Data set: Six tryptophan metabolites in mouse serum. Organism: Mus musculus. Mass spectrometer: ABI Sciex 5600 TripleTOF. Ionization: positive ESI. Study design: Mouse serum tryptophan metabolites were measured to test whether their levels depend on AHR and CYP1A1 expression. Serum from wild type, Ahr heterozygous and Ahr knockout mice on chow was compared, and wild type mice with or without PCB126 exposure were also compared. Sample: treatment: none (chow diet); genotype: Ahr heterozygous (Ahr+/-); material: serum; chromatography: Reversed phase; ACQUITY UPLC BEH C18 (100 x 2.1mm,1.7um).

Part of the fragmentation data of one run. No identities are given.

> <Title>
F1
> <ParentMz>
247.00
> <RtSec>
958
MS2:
#1 177.087|100
$$$$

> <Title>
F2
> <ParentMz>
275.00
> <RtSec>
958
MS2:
#1 104.107|100
$$$$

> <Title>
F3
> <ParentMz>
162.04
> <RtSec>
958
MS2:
#1 57.936|10
#2 73.029|100
#3 116.070|44
$$$$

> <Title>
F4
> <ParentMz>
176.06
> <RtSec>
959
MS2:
#1 176.145|100
$$$$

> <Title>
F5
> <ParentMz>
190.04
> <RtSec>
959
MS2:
#1 190.134|100
#2 190.160|67
$$$$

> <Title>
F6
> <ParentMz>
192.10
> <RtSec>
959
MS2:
#1 119.055|100
$$$$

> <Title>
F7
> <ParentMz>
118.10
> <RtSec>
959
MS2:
#1 55.934|5
#2 57.937|5
#3 58.067|100
#4 59.074|28
#5 59.932|18
#6 61.927|3
#7 71.930|4
#8 72.083|4
#9 72.940|9
#10 76.934|20
$$$$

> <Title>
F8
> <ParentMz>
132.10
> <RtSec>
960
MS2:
#1 62.930|100
#2 89.940|8
#3 90.903|14
#4 102.952|4
#5 103.955|21
$$$$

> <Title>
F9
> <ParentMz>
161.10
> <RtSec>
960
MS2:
#1 65.039|13
#2 118.044|9
#3 133.074|29
#4 146.077|50
#5 146.086|10
#6 161.097|100
$$$$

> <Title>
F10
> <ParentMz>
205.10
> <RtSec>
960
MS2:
#1 117.968|24
#2 123.078|100
#3 143.088|13
#4 149.021|40
#5 149.030|20
$$$$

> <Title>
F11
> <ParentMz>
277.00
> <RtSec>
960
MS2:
#1 105.072|61
#2 161.107|100
$$$$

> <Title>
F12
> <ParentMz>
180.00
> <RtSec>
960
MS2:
#1 180.101|100
#2 180.170|25
$$$$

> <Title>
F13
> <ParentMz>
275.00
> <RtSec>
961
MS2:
#1 57.070|100
$$$$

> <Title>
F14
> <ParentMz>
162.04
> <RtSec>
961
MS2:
#1 57.931|9
#2 70.062|4
#3 73.028|100
#4 106.071|19
#5 116.072|66
#6 131.077|31
#7 144.061|4
#8 146.095|16
$$$$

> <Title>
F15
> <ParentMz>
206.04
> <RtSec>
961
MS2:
#1 73.033|100
$$$$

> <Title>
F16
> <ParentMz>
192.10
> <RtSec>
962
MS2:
#1 118.944|100
$$$$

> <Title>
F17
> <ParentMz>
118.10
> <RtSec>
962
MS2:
#1 57.935|5
#2 58.065|100
#3 59.073|47
#4 59.930|24
#5 71.926|9
#6 72.937|15
#7 76.933|24
$$$$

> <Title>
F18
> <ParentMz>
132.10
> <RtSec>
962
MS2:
#1 61.925|5
#2 62.929|100
#3 90.902|6
#4 103.954|37
$$$$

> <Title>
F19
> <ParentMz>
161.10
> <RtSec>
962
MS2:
#1 57.933|5
#2 65.037|11
#3 74.931|6
#4 91.055|20
#5 133.064|44
#6 146.082|100
$$$$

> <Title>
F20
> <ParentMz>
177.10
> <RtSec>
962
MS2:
#1 57.938|6
#2 65.040|23
#3 91.055|29
#4 93.030|4
#5 94.896|31
#6 109.099|16
#7 135.924|100
#8 146.091|5
#9 149.023|39
$$$$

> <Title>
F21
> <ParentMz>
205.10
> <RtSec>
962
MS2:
#1 107.082|29
#2 123.079|67
#3 148.936|23
#4 205.101|100
$$$$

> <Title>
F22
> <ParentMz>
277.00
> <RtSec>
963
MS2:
#1 119.082|100
#2 183.030|31
$$$$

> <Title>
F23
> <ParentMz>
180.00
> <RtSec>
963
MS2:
#1 108.083|100
$$$$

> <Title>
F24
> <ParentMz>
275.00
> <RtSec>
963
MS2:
#1 204.995|45
#2 215.866|92
#3 257.176|100
$$$$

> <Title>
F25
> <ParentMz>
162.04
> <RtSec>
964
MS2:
#1 70.066|13
#2 73.029|100
#3 73.050|7
#4 98.960|9
#5 115.963|8
#6 116.074|38
#7 134.074|6
#8 143.972|18
#9 146.090|6
#10 146.099|14
$$$$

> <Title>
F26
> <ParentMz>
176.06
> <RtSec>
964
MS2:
#1 93.900|100
$$$$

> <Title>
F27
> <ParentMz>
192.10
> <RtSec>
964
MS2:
#1 118.063|100
#2 135.081|36
$$$$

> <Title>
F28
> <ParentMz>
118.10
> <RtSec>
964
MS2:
#1 58.066|100
#2 59.073|24
#3 59.930|16
#4 61.926|13
#5 71.933|6
#6 72.939|19
#7 76.932|22
#8 89.945|4
$$$$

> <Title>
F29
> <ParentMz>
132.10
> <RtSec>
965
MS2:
#1 61.927|5
#2 62.929|100
#3 63.928|5
#4 86.097|7
#5 90.913|4
#6 103.954|12
#7 103.965|19
$$$$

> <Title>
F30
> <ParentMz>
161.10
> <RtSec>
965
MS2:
#1 91.058|35
#2 119.084|30
#3 129.076|31
#4 133.067|100
#5 146.084|83
#6 161.096|87
$$$$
